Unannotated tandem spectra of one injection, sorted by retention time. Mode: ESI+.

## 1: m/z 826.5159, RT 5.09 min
Big peaks [above 50% of base peak]: [292.1047]
Mid-size peaks [15-50%]: [166.0641 228.0848 256.0813 274.0931 293.1078]
Small peaks [below 15%]: [120.0544 246.0968 352.1286 421.3393]

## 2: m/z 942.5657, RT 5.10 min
Big peaks [above 50% of base peak]: [310.1163]
Mid-size peaks [15-50%]: [166.0644 228.0849 274.0929 292.1045]
Small peaks [below 15%]: [120.0545 256.0816 293.1088 311.1193 421.3404]

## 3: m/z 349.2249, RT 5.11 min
Big peaks [above 50% of base peak]: [349.2235]
Small peaks [below 15%]: [81.0389 105.0407 120.0542 176.1225 177.1271 209.0933 221.0971 239.1087 347.2095]

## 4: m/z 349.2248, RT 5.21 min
Big peaks [above 50% of base peak]: [349.2244]
Small peaks [below 15%]: [81.0394 109.0731 119.0592 149.1104 209.0977 225.0933 235.1146 308.2487 347.2069]

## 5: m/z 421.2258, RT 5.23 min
Big peaks [above 50% of base peak]: [146.9576 321.1320 421.2251]
Mid-size peaks [15-50%]: [221.0377]
Small peaks [below 15%]: [141.0664 173.0756 203.0221 281.1423 322.1376 405.2709]

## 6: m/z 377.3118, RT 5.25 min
Big peaks [above 50% of base peak]: [157.0785 159.0947]
Mid-size peaks [15-50%]: [95.0565 225.1460 249.1491 251.1645 252.1728 313.1693 375.2083 377.3112]

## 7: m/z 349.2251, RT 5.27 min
Big peaks [above 50% of base peak]: [349.2245]
Mid-size peaks [15-50%]: [347.2084]
Small peaks [below 15%]: [105.0425 121.0741 133.0758 159.0964 209.0958 235.1130 249.1301 308.2449]

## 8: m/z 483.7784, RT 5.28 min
Big peaks [above 50% of base peak]: [228.0847]
Mid-size peaks [15-50%]: [117.0276 120.0543 166.0642 229.0879 256.0818 274.0931 292.1047]
Small peaks [below 15%]: [141.0301 421.3401]

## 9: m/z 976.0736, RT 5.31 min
Big peaks [above 50% of base peak]: [292.1051]
Mid-size peaks [15-50%]: [166.0648 274.0936 293.1082 352.1295]
Small peaks [below 15%]: [228.0849 256.0805 421.3394 966.5674 967.5721]

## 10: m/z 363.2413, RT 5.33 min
Big peaks [above 50% of base peak]: [363.2401]
Mid-size peaks [15-50%]: [128.9916 333.2284]
Small peaks [below 15%]: [93.0407 138.9762 185.0639 236.1323 307.2562 340.3152 361.1822]

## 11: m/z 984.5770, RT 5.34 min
Big peaks [above 50% of base peak]: [292.1047]
Mid-size peaks [15-50%]: [166.0641 228.0846 256.0815 274.0933 293.1077]
Small peaks [below 15%]: [120.0543 246.0962 352.1294 421.3403]

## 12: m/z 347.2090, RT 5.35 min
Big peaks [above 50% of base peak]: [347.2085]
Small peaks [below 15%]: [93.0413 109.0705 119.0588 125.0714 129.0452 131.0614 151.0908]

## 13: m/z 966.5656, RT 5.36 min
Big peaks [above 50% of base peak]: [292.1050]
Mid-size peaks [15-50%]: [166.0643 228.0848 256.0811 274.0933 352.1291]
Small peaks [below 15%]: [120.0542 246.0964 293.1092 421.3404]

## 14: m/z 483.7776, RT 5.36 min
Big peaks [above 50% of base peak]: [228.0849]
Mid-size peaks [15-50%]: [109.0009 117.0288 120.0551 141.0302 166.0641 341.2936 463.2132 481.2274 481.2864]

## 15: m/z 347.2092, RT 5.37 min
Big peaks [above 50% of base peak]: [347.2083]
Small peaks [below 15%]: [79.0250 81.0371 107.0574 109.0730 111.0556 131.0609 133.0751 261.0649 345.1967]

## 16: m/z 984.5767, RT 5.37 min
Big peaks [above 50% of base peak]: [292.1051]
Mid-size peaks [15-50%]: [166.0641 228.0847 256.0808 274.0931 293.1076 352.1290]
Small peaks [below 15%]: [310.1156 421.3398 597.4141]

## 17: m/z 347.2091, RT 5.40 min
Big peaks [above 50% of base peak]: [347.2080]
Small peaks [below 15%]: [71.0540 81.0394 105.0429 123.0544 135.0918 191.0016 278.2108 296.2206 345.1951]

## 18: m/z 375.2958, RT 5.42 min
Big peaks [above 50% of base peak]: [235.1322 249.1483 250.1555 375.2957]
Mid-size peaks [15-50%]: [157.0781 195.0974 209.1133 211.1293 223.1304 251.1625]

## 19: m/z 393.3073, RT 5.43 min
Big peaks [above 50% of base peak]: [157.0783 235.1308 249.1481 250.1549 251.1626 375.2951]
Mid-size peaks [15-50%]: [195.0973 209.1140 223.1302 376.2984]

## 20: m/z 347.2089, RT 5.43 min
Big peaks [above 50% of base peak]: [347.2080]
Small peaks [below 15%]: [109.0730 111.0538 121.0741 131.0576 133.0765 141.1053 153.0671 219.1163 345.1917]

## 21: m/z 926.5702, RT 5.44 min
Big peaks [above 50% of base peak]: [310.1163]
Mid-size peaks [15-50%]: [166.0645 228.0843 256.0821 274.0932 292.1050 311.1194]
Small peaks [below 15%]: [120.0547 275.0966 293.1083]

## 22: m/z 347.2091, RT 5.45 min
Big peaks [above 50% of base peak]: [347.2084]
Mid-size peaks [15-50%]: [345.1909]
Small peaks [below 15%]: [95.0576 105.0431 107.0570 109.0729 121.0734 145.0782 149.1090 173.1108]

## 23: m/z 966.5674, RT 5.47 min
Big peaks [above 50% of base peak]: [292.1046]
Mid-size peaks [15-50%]: [166.0642 228.0849 256.0812 274.0934 352.1300 964.5481]
Small peaks [below 15%]: [293.1092 419.3222 595.3989]

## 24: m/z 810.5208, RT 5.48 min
Big peaks [above 50% of base peak]: [228.0849 292.1046]
Mid-size peaks [15-50%]: [166.0642 256.0817 274.0935 293.1081 363.2415]
Small peaks [below 15%]: [120.0544 246.0963 352.1284]

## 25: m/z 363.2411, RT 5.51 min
Big peaks [above 50% of base peak]: [363.2414]
Mid-size peaks [15-50%]: [361.2243]
Small peaks [below 15%]: [107.0578 123.0517 133.0792 157.0791 159.0902 235.1190 331.2120 333.2249]

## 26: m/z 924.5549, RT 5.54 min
Big peaks [above 50% of base peak]: [228.0847 256.0814 274.0931 292.1046]
Mid-size peaks [15-50%]: [229.0880 275.0960]
Small peaks [below 15%]: [166.0642 250.0912 293.1075 924.5529]

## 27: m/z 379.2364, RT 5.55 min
Big peaks [above 50% of base peak]: [377.3120]
Mid-size peaks [15-50%]: [157.0778 195.0981 209.1124 250.1540 251.1621 379.2390]
Small peaks [below 15%]: [223.1311 236.1410 237.1408]

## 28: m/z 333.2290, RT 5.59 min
Big peaks [above 50% of base peak]: [333.2282]
Small peaks [below 15%]: [93.0396 95.0560 107.0579 178.1349 221.1059 299.1547 317.1707 318.1723 331.2117]

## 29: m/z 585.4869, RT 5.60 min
Big peaks [above 50% of base peak]: [585.4858]
Mid-size peaks [15-50%]: [175.1260 553.4593]
Small peaks [below 15%]: [119.0586 121.0753 145.0769 147.0921 161.1105 187.1274 331.2541]

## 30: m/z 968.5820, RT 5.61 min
Big peaks [above 50% of base peak]: [292.1049]
Mid-size peaks [15-50%]: [166.0643 228.0848 256.0815 274.0932 293.1084 352.1292]
Small peaks [below 15%]: [120.0542 246.0972 599.4298]

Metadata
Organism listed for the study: Several mushrooms species
Mass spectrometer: impact HD
Setting: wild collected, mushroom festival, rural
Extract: methanol
Material: mushroom fruiting body tissue
Data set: Mount Pisgah Mushrooms 2019 Samples
Repository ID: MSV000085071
